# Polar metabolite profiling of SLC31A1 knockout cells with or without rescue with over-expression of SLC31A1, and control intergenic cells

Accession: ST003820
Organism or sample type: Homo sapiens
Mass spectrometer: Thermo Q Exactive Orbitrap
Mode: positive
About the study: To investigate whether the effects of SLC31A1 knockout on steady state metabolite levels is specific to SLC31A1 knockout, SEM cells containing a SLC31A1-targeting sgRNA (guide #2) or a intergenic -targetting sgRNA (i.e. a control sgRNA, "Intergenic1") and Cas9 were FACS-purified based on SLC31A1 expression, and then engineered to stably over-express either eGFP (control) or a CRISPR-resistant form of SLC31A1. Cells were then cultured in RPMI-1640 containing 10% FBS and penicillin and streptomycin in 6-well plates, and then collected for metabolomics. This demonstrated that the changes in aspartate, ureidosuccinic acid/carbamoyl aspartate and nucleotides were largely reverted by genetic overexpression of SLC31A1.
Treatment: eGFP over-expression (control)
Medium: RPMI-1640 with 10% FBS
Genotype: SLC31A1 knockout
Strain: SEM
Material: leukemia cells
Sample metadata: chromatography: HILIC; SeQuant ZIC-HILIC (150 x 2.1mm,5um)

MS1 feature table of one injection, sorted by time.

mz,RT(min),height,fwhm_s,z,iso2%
113.068,3.28,3.2e5,8,-,-
504.888,3.28,2.8e5,21,-,-
84.056,3.28,2.4e5,14,-,-
164.067,3.30,5.4e5,22,-,-
511.210,3.30,4.0e5,37,-,-
113.067,3.30,3.7e5,11,-,-
355.145,3.33,2.8e6,22,1,-
272.110,3.33,3.4e5,38,-,-
125.107,3.33,3.1e5,56,-,-
262.201,3.33,3.0e5,45,-,-
241.119,3.33,2.6e5,16,-,-
274.140,3.33,2.5e5,32,-,-
201.098,3.33,2.5e5,13,-,-
200.103,3.33,2.4e5,10,-,-
128.071,3.33,2.2e5,30,-,-
117.066,3.36,1.3e6,11,-,-
155.093,3.36,1.2e6,13,-,-
193.108,3.36,1.1e6,11,-,-
156.077,3.36,1.1e6,11,-,-
181.108,3.36,9.4e5,11,-,-
169.108,3.36,8.6e5,14,-,-
197.103,3.36,8.6e5,11,-,-
220.119,3.36,7.5e5,10,-,-
131.081,3.36,7.3e5,13,-,-
208.119,3.36,6.1e5,13,-,-
232.119,3.36,5.5e5,14,-,-
218.103,3.36,4.8e5,11,-,-
236.114,3.36,4.8e5,10,-,-
253.128,3.36,4.3e5,18,-,-
124.051,3.36,3.8e5,6,-,-
259.130,3.36,3.6e5,11,-,-
113.075,3.36,3.5e5,35,-,-
226.118,3.36,3.5e5,76,-,-
246.135,3.36,3.5e5,11,-,-
200.237,3.36,3.3e5,27,-,-
248.114,3.36,3.2e5,10,-,-
207.088,3.36,3.1e5,37,-,-
105.066,3.36,3.1e5,10,-,-
233.114,3.36,2.9e5,10,-,-
238.130,3.36,2.8e5,6,-,-
231.135,3.36,2.7e5,19,-,-
263.125,3.36,2.7e5,8,-,-
182.104,3.36,2.7e5,10,-,-
187.098,3.36,2.6e5,10,-,-
155.045,3.36,2.4e5,18,-,-
203.093,3.36,2.3e5,25,-,-
135.055,3.36,2.3e5,17,-,-
229.119,3.38,4.9e5,42,-,-
224.114,3.38,3.4e5,10,-,-
142.620,3.38,3.2e5,33,-,-
289.107,3.38,2.6e5,11,-,-
127.043,3.38,2.5e5,11,-,-
152.118,3.38,2.4e5,33,-,-
149.071,3.41,1.4e6,14,-,-
301.137,3.41,1.2e6,92,-,-
439.177,3.41,7.4e5,29,-,-
187.108,3.41,3.2e5,25,-,-
327.048,3.44,2.0e6,17,1,-
142.050,3.44,1.1e6,19,-,-
472.916,3.44,9.3e5,25,-,-
211.080,3.44,9.1e5,13,-,-
199.071,3.44,6.9e5,41,-,-
333.163,3.44,5.8e5,54,-,-
334.150,3.44,4.4e5,19,-,-
127.034,3.44,3.6e5,17,-,-
427.178,3.44,2.9e5,29,-,-
113.017,3.44,2.7e5,14,-,-
204.113,3.44,2.5e5,16,-,-
400.244,3.44,2.5e5,52,-,-
289.078,3.44,2.4e5,13,-,-
221.103,3.46,2.0e6,22,1,-
283.112,3.46,1.5e6,21,-,-
217.104,3.46,9.0e5,17,-,-
346.079,3.46,7.8e5,10,-,-
639.025,3.46,7.8e5,11,-,-
352.321,3.46,5.6e5,124,-,-
203.139,3.46,5.3e5,38,-,-
585.017,3.46,5.0e5,16,-,-
210.087,3.46,4.8e5,116,-,-
139.073,3.46,3.6e5,13,-,-
467.084,3.46,3.4e5,11,-,-
599.057,3.46,3.3e5,22,-,-
174.099,3.46,3.3e5,14,-,-
447.131,3.46,3.1e5,6,-,-
272.060,3.46,3.0e5,11,-,-
744.590,3.46,2.3e5,33,-,-
393.065,3.49,7.9e5,14,-,-
261.130,3.49,6.6e5,16,-,-
289.109,3.49,3.8e5,13,-,-
127.044,3.49,3.0e5,10,-,-
602.043,3.49,2.6e5,13,-,-
247.115,3.49,2.2e5,8,-,-
134.081,3.52,1.3e6,16,-,-
175.054,3.52,1.1e6,14,-,-
153.066,3.52,9.8e5,51,-,-
457.202,3.52,6.7e5,45,-,-
144.065,3.52,6.3e5,17,-,-
157.043,3.52,5.9e5,14,-,-
106.086,3.52,5.2e5,16,-,-
354.337,3.52,3.9e5,89,-,-
240.142,3.52,3.0e5,38,-,-
112.112,3.52,2.9e5,30,-,-
167.081,3.54,1.3e6,21,-,-
116.071,3.54,7.1e5,24,-,-
205.126,3.54,3.8e5,37,-,-
194.085,3.54,3.3e5,72,-,-
268.118,3.54,2.8e5,33,-,-
211.140,3.57,9.7e5,48,-,-
169.061,3.57,8.0e5,25,-,-
315.088,3.57,6.9e5,21,-,-
340.060,3.57,6.6e5,35,-,-
900.860,3.57,6.0e5,19,1,-
215.054,3.57,5.5e5,17,-,-
445.202,3.57,4.7e5,30,-,-
422.978,3.57,3.5e5,46,-,-
662.021,3.57,3.2e5,19,-,-
787.668,3.57,2.4e5,35,-,-
764.607,3.57,2.3e5,16,-,-
878.878,3.60,2.2e6,19,1,30
150.066,3.60,1.7e6,14,-,-
177.098,3.60,1.5e6,17,-,-
126.055,3.60,1.4e6,30,-,-
234.134,3.60,1.1e6,68,-,-
498.880,3.60,1.0e6,29,-,-
128.028,3.60,7.6e5,13,-,-
234.077,3.60,6.7e5,83,-,-
377.146,3.60,4.4e5,21,-,-
910.850,3.60,3.2e5,22,-,-
313.176,3.60,2.6e5,32,-,-
242.113,3.60,2.6e5,68,-,-
773.588,3.60,2.5e5,21,-,-
155.054,3.60,2.4e5,11,-,-
500.876,3.60,2.3e5,24,-,-
233.151,3.60,2.3e5,19,-,-
817.651,3.60,2.3e5,21,-,-
748.619,3.60,2.2e5,8,-,-
468.904,3.62,2.5e6,30,1,-
230.976,3.62,7.3e5,13,-,-
232.974,3.62,3.6e5,13,-,-
123.040,3.62,2.7e5,29,-,-
894.852,3.62,2.4e5,21,-,-
102.066,3.65,2.9e6,32,-,-
513.021,3.65,2.0e6,19,-,-
109.040,3.65,1.6e6,14,-,-
111.001,3.65,8.1e5,11,-,-
316.042,3.65,4.1e5,21,-,-
594.998,3.65,3.0e5,14,-,-
114.068,3.67,4.3e5,16,-,-
133.072,3.67,3.8e5,21,-,-
100.112,3.67,3.6e5,24,-,-
438.379,3.67,2.3e5,57,-,-
482.906,3.70,1.8e6,25,-,-
873.922,3.70,6.6e5,32,1,31
868.888,3.70,5.4e5,17,1,-
373.169,3.70,5.1e5,29,-,-
229.091,3.70,4.0e5,22,-,-
113.075,3.70,4.0e5,14,-,-
380.013,3.70,2.7e5,19,-,-
235.238,3.70,2.4e5,6,-,-
541.234,3.70,2.3e5,25,-,-
126.103,3.73,2.2e6,17,-,-
87.092,3.73,1.9e6,8,-,-
128.118,3.73,1.8e6,16,-,-
153.113,3.73,1.4e6,13,-,-
86.084,3.73,4.3e5,21,-,-
514.024,3.73,4.3e5,17,-,-
484.901,3.73,3.2e5,24,-,-
146.069,3.73,2.4e5,21,-,-
101.107,3.73,2.3e5,21,-,-
836.916,3.75,6.2e5,21,1,28
573.017,3.75,5.9e5,19,-,-
563.026,3.75,3.7e5,13,-,-
152.071,3.78,2.0e6,17,-,-
482.052,3.78,1.2e6,35,-,-
86.096,3.78,6.4e5,21,-,-
440.943,3.78,5.8e5,17,-,-
846.906,3.78,5.5e5,27,1,29
140.028,3.78,3.4e5,11,-,-
229.104,3.81,2.2e6,41,1,-
477.950,3.81,1.8e6,51,-,-
140.107,3.81,6.6e5,19,-,-
144.079,3.81,4.2e5,10,-,-
251.082,3.81,3.9e5,30,-,-
121.040,3.81,3.5e5,35,-,-
479.945,3.81,3.4e5,41,-,-
100.052,3.81,3.3e5,13,-,-
483.908,3.81,3.2e5,25,-,-
134.060,3.81,3.2e5,17,-,-
115.039,3.81,3.1e5,19,-,-
99.052,3.81,3.0e5,10,-,-
132.065,3.81,2.5e5,51,-,-
541.044,3.81,2.5e5,14,-,-
657.049,3.81,2.3e5,27,-,-
168.065,3.83,1.8e6,17,-,-
150.055,3.83,1.3e6,16,-,-
129.066,3.83,1.1e6,17,-,-
331.147,3.83,9.3e5,22,-,-
523.956,3.83,4.6e5,29,-,-
381.021,3.83,4.3e5,24,-,-
385.049,3.83,3.5e5,40,-,-
143.086,3.83,3.1e5,16,-,-
143.087,3.83,3.0e5,16,-,-
172.206,3.83,3.0e5,22,-,-
123.075,3.83,2.4e5,16,-,-
284.070,3.86,1.1e6,29,-,-
135.066,3.86,5.2e5,17,-,-
186.076,3.86,3.6e5,43,-,-
75.055,3.86,3.6e5,24,-,-
119.081,3.91,2.1e6,16,-,-
553.044,3.91,2.9e5,16,-,-
200.103,3.94,2.4e5,29,-,-
103.050,3.97,1.3e6,17,-,-
197.128,3.97,5.3e5,25,-,-
174.076,3.97,5.1e5,57,-,-
196.072,3.97,2.9e5,22,-,-
150.112,3.99,1.2e6,13,-,-
150.076,3.99,1.0e6,25,-,-
115.050,3.99,7.2e5,14,-,-
268.104,3.99,5.7e5,22,-,-
229.082,3.99,4.1e5,32,-,-
215.066,3.99,3.2e5,41,-,-
174.098,3.99,3.1e5,19,-,-
241.150,3.99,2.5e5,32,-,-
157.097,4.02,1.8e6,35,1,-
158.190,4.02,1.7e6,25,1,-
474.010,4.02,1.5e6,33,1,-
215.103,4.02,1.3e6,70,-,-
410.941,4.02,8.1e5,56,-,-
217.082,4.02,8.1e5,19,-,-
258.080,4.02,4.7e5,54,-,-
445.946,4.02,4.4e5,54,-,-
228.093,4.02,3.7e5,37,-,-
478.954,4.02,3.5e5,51,-,-
445.952,4.02,3.4e5,46,-,-
202.071,4.02,2.3e5,40,-,-
309.127,4.04,7.7e5,41,-,-
191.067,4.04,5.8e5,22,-,-
483.043,4.07,6.0e5,17,-,-
257.113,4.07,3.2e5,24,-,-
321.065,4.07,2.4e5,38,-,-
103.087,4.12,8.8e5,8,-,-
249.130,4.12,6.5e5,24,-,-
119.081,4.12,6.4e5,6,-,-
469.202,4.12,5.0e5,29,-,-
203.102,4.12,4.4e5,35,-,-
251.114,4.12,3.4e5,29,-,-
338.019,4.12,2.8e5,62,-,-
154.050,4.12,2.5e5,24,-,-
208.097,4.12,2.4e5,29,-,-
446.004,4.12,2.3e5,35,-,-
336.023,4.15,3.0e6,78,-,-
95.024,4.15,2.6e5,13,-,-
112.050,4.18,1.4e6,17,-,-
113.034,4.18,5.9e5,14,-,-
259.115,4.18,4.5e5,22,-,-
446.010,4.18,3.4e5,56,-,-
217.104,4.20,2.7e6,27,1,-
180.086,4.20,1.7e6,29,1,-
221.121,4.20,1.3e6,94,-,-
180.077,4.20,1.1e6,19,-,-
238.180,4.20,7.3e5,21,-,-
230.066,4.20,4.6e5,35,-,-
75.055,4.20,4.0e5,21,-,-
134.117,4.20,3.9e5,22,-,-
138.055,4.20,3.8e5,16,-,-
188.078,4.20,3.6e5,24,-,-
159.088,4.20,2.5e5,21,-,-
101.071,4.23,2.4e6,17,-,-
225.069,4.23,9.9e5,11,-,-
309.065,4.23,7.9e5,11,-,-
155.093,4.23,7.0e5,11,-,-
115.087,4.23,6.9e5,11,-,-
193.108,4.23,6.6e5,11,-,-
241.064,4.23,6.4e5,17,-,-
147.087,4.23,6.1e5,16,-,-
161.038,4.23,5.4e5,17,-,-
791.968,4.23,5.3e5,14,-,-
87.055,4.23,5.1e5,16,-,-
161.056,4.23,4.6e5,16,-,-
194.104,4.23,4.2e5,19,-,-
141.077,4.23,3.7e5,16,-,-
116.082,4.23,3.5e5,16,-,-
142.061,4.23,3.5e5,24,-,-
336.109,4.23,3.4e5,71,-,-
197.103,4.23,3.4e5,22,-,-
179.081,4.23,3.1e5,24,-,-
841.951,4.23,2.9e5,43,-,-
178.097,4.23,2.8e5,35,-,-
129.102,4.23,2.8e5,10,-,-
205.108,4.23,2.7e5,17,-,-
99.092,4.23,2.7e5,11,-,-
158.092,4.23,2.6e5,17,-,-
232.119,4.23,2.4e5,30,-,-
284.070,4.26,5.9e5,11,-,-
241.028,4.26,4.4e5,10,-,-
143.027,4.28,9.0e5,14,-,-
74.060,4.28,7.3e5,21,-,-
124.050,4.28,2.9e5,22,-,-
85.076,4.31,2.6e6,5,-,-
107.060,4.31,4.4e5,25,-,-
335.106,4.34,2.0e6,71,-,-
448.977,4.34,1.1e6,54,-,-
127.032,4.34,5.6e5,19,-,-
338.342,4.34,5.0e5,67,-,-
222.079,4.34,4.5e5,43,-,-
155.081,4.36,2.5e6,57,1,-
164.092,4.36,6.9e5,25,-,-
141.113,4.36,5.1e5,24,-,-
146.117,4.36,4.4e5,30,-,-
158.038,4.36,4.1e5,16,-,-
449.969,4.36,3.0e5,59,-,-
187.071,4.36,2.9e5,17,-,-
141.012,4.36,2.5e5,11,-,-
112.039,4.39,4.9e5,17,-,-
124.063,4.39,3.0e5,16,-,-
143.087,4.39,2.2e5,19,-,-
85.076,4.42,1.4e6,5,-,-
137.059,4.42,4.2e5,14,-,-
246.114,4.42,2.9e5,81,-,-
98.071,4.44,7.6e5,6,-,-
262.201,4.44,4.1e5,16,-,-
247.115,4.44,3.7e5,22,-,-
481.048,4.55,2.2e6,14,-,-
491.983,4.55,4.6e5,73,-,-
173.092,4.57,1.0e6,27,1,-
129.104,4.57,5.9e5,6,-,-
218.139,4.60,1.2e6,37,1,-
115.063,4.60,5.0e5,17,-,-
115.086,4.60,4.9e5,13,-,-
118.082,4.60,2.9e5,19,-,-
352.018,4.60,2.3e5,91,-,-
155.062,4.63,3.9e5,14,-,-
114.070,4.63,3.3e5,17,-,-
114.070,4.63,2.3e5,16,-,-
129.071,4.65,2.5e5,14,-,-
112.087,4.68,1.6e6,13,-,-
137.082,4.68,9.4e5,8,-,-
319.020,4.68,6.5e5,91,1,-
104.107,4.68,6.1e5,29,-,-
151.098,4.68,5.7e5,13,-,-
520.509,4.68,5.5e5,24,1,-
126.066,4.68,5.0e5,14,-,-
170.092,4.68,4.6e5,27,-,-
225.069,4.68,4.2e5,8,-,-
127.087,4.68,4.1e5,21,-,-
294.054,4.68,4.0e5,8,-,-
85.076,4.68,3.8e5,14,-,-
241.064,4.68,3.5e5,6,-,-
228.159,4.68,3.5e5,8,-,-
274.201,4.68,2.7e5,8,-,-
193.108,4.68,2.4e5,14,-,-
87.092,4.68,2.3e5,11,-,-
73.076,4.71,3.0e6,8,-,-
241.155,4.71,1.7e6,30,1,-
168.011,4.71,1.2e6,86,1,-
97.076,4.71,1.1e6,13,-,-
98.071,4.71,1.1e6,8,-,-
101.071,4.71,9.5e5,8,-,-
136.087,4.71,7.0e5,13,-,-
125.082,4.71,5.3e5,8,-,-
163.098,4.71,4.0e5,8,-,-
179.093,4.71,3.4e5,13,-,-
258.170,4.71,3.2e5,17,-,-
202.090,4.71,3.1e5,29,-,-
167.093,4.71,2.7e5,10,-,-
335.015,4.71,2.5e5,87,-,-
175.098,4.71,2.3e5,13,-,-
330.118,4.71,2.3e5,27,-,-
201.087,4.79,3.1e6,44,-,-
88.076,4.79,1.3e6,5,-,-
199.983,4.79,4.6e5,94,-,-
126.074,4.79,4.2e5,40,-,-
124.076,4.79,2.6e5,14,-,-
245.095,4.84,3.7e5,78,-,-
166.077,4.87,2.8e5,22,-,-
187.108,4.89,4.6e5,22,-,-
108.044,4.89,4.1e5,21,-,-
192.138,4.89,2.3e5,17,-,-
128.101,4.92,2.0e6,10,-,-
103.054,4.92,1.5e6,11,-,-
166.079,4.92,4.3e5,13,-,-
176.105,4.92,3.2e5,22,-,-
120.076,4.92,2.7e5,16,-,-
162.076,4.97,1.4e6,25,1,-
176.121,4.97,5.2e5,19,-,-
120.085,4.97,3.9e5,19,1,-
175.116,4.97,3.7e5,22,-,-
200.176,4.97,2.7e5,16,-,-
154.097,5.00,6.8e5,32,-,-
166.093,5.00,5.6e5,19,-,-
174.107,5.00,2.6e5,17,-,-
810.982,5.02,2.0e6,64,-,-
144.081,5.02,7.5e5,21,1,-
176.106,5.02,6.5e5,16,-,-
131.049,5.02,6.1e5,24,-,-
413.977,5.02,4.4e5,54,-,-
129.099,5.02,3.2e5,17,-,-
107.049,5.02,3.1e5,25,-,-
103.054,5.05,2.2e6,11,1,-
118.065,5.05,1.8e6,24,1,21
